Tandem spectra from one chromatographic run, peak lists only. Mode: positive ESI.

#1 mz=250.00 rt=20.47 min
	113.0343[1000]
	244.0923[934]
	69.9923[821]
	200.0662[635]
	182.0558[490]
	70.0287[323]
	149.0231[249]
	128.9533[141]
	65.0386[127]
	91.0593[121]

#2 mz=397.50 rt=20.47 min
	59.0605[1000]
	89.0656[968]
	57.0700[789]
	133.0857[765]
	71.0854[692]
	55.0544[607]
	69.0698[553]
	85.1078[433]
	149.0231[432]
	114.0912[418]

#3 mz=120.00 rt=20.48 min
	59.0493[1000]
	100.0789[598]
	58.0289[296]
	55.0544[246]
	58.0653[217]
	98.9874[216]
	69.0698[205]
	65.0386[183]
	79.0589[178]
	67.0542[159]

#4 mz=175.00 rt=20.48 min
	138.9925[1000]
	62.9291[882]
	149.0231[833]
	65.0386[679]
	163.0386[620]
	121.0283[451]
	140.9907[440]
	64.9273[407]
	63.0230[398]
	135.0438[365]

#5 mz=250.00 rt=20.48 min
	113.0343[1000]
	244.0923[987]
	69.9923[791]
	200.0662[632]
	182.0558[504]
	70.0287[303]
	149.0231[246]
	128.9533[154]
	91.0593[129]
	57.0701[120]

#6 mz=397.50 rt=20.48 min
	59.0605[1000]
	57.0701[858]
	89.0656[808]
	55.0545[797]
	71.0855[676]
	133.0857[647]
	69.0699[639]
	97.1043[564]
	83.0929[558]
	114.0912[452]

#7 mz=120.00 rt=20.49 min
	59.0493[1000]
	100.0789[710]
	58.0289[318]
	55.0545[314]
	98.9874[312]
	58.0653[282]
	65.0386[239]
	79.0589[233]
	69.0699[221]
	67.0543[214]

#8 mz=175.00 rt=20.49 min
	62.9291[1000]
	149.0231[901]
	138.9925[809]
	65.0386[720]
	163.0387[639]
	121.0283[489]
	64.9273[465]
	63.0230[427]
	135.0438[371]
	81.0771[357]

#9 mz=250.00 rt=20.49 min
	113.0343[1000]
	244.0923[959]
	69.9923[815]
	200.0662[653]
	182.0558[510]
	70.0287[352]
	149.0231[262]
	128.9533[150]
	65.0386[136]
	91.0593[129]

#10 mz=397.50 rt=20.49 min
	55.0545[1000]
	59.0605[996]
	57.0701[923]
	69.0699[767]
	89.0656[753]
	97.1044[741]
	71.0855[729]
	83.0929[714]
	133.0857[616]
	95.0897[548]

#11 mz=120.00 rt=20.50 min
	59.0493[1000]
	100.0789[573]
	58.0289[259]
	55.0544[237]
	98.9874[224]
	58.0653[221]
	69.0698[195]
	65.0386[193]
	79.0589[169]
	67.0543[167]

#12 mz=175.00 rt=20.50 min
	149.0231[1000]
	65.0386[751]
	163.0387[669]
	138.9925[607]
	62.9291[603]
	121.0283[491]
	63.0230[439]
	135.0438[431]
	55.0545[384]
	91.0593[355]

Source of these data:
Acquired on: Q Exactive HF-X
Sample: run type: blank
Study: MCOH LC-Orbitrap HRMS ESI+ WSOC Dataset
Keywords: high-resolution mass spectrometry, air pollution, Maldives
